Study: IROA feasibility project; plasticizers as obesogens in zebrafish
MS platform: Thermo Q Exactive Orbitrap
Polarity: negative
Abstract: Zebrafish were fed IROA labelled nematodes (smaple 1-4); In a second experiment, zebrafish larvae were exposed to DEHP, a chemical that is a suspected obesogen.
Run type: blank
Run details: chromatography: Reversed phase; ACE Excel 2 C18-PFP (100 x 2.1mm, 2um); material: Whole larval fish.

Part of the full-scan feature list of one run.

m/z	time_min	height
321.155	8.91	2.3e4
444.224	8.91	1.8e4
162.020	8.92	9.2e4
231.124	8.92	3.0e4
292.031	8.92	2.0e4
319.139	8.92	2.0e4
294.029	8.92	1.9e4
199.025	8.92	4.4e4
112.979	8.92	2.0e4
317.161	8.93	7.5e4
166.924	8.93	6.4e4
287.114	8.94	2.1e4
179.035	8.94	2.0e4
315.146	8.94	1.9e4
361.224	8.95	6.1e4
258.916	8.95	1.8e4
197.082	8.95	2.2e4
232.915	8.98	3.6e4
151.040	8.98	3.6e4
92.025	8.99	4.2e4
229.107	9.00	4.6e4
245.103	9.00	1.7e4
273.134	9.00	2.7e4
345.154	9.00	2.2e4
231.124	9.01	4.7e4
199.097	9.01	4.6e4
241.038	9.02	3.9e4
333.154	9.02	3.6e4
429.210	9.02	2.2e4
173.082	9.03	7.3e4
223.028	9.03	2.5e4
92.025	9.03	4.8e4
241.108	9.04	2.5e4
363.203	9.04	2.0e4
317.161	9.05	5.2e4
305.161	9.06	4.0e4
155.071	9.06	3.6e4
93.007	9.06	3.4e4
231.087	9.08	2.4e4
267.085	9.08	1.7e4
199.097	9.09	1.6e5
215.093	9.10	2.1e4
92.025	9.11	4.5e4
375.201	9.12	2.6e4
391.198	9.12	2.2e4
78.958	9.13	2.1e4
92.025	9.14	4.8e4
149.024	9.14	4.3e4
299.114	9.15	2.0e4
234.097	9.15	3.3e4
112.979	9.15	2.1e4
242.114	9.15	5.5e4
305.161	9.16	5.2e4
379.196	9.16	1.9e4
363.202	9.18	3.3e4
321.155	9.18	2.9e4
164.035	9.18	2.6e4
227.092	9.18	2.5e4
273.134	9.18	2.5e4
241.108	9.19	3.1e4
395.191	9.19	1.8e4
251.130	9.20	2.1e4
113.061	9.20	1.7e4
319.131	9.20	6.6e4
88.003	9.21	6.6e4
252.137	9.22	2.7e4
243.124	9.23	7.6e4
90.998	9.23	2.3e4
253.145	9.23	2.9e4
125.097	9.23	2.6e4
339.036	9.24	2.5e4
271.050	9.24	8.8e4
277.066	9.24	5.8e4
347.123	9.25	7.9e4
361.139	9.25	7.1e4
239.092	9.25	2.5e4
163.116	9.27	3.9e4
151.040	9.27	2.6e4
93.007	9.28	3.4e4
315.146	9.28	2.5e4
275.114	9.28	1.8e4
171.103	9.30	9.3e4
378.919	9.30	4.7e4
229.108	9.30	2.7e4
145.087	9.31	6.9e4
179.035	9.31	3.2e4
83.036	9.31	1.9e4
391.198	9.31	2.0e4
231.124	9.33	2.2e4
259.118	9.33	1.2e5
249.031	9.33	3.3e4
206.033	9.34	2.5e4
231.932	9.35	2.1e4
273.134	9.36	2.9e4
112.979	9.36	1.9e4
90.998	9.36	2.2e4
241.038	9.36	1.9e4
226.966	9.36	1.9e4
199.097	9.37	5.8e4
92.025	9.37	4.9e4
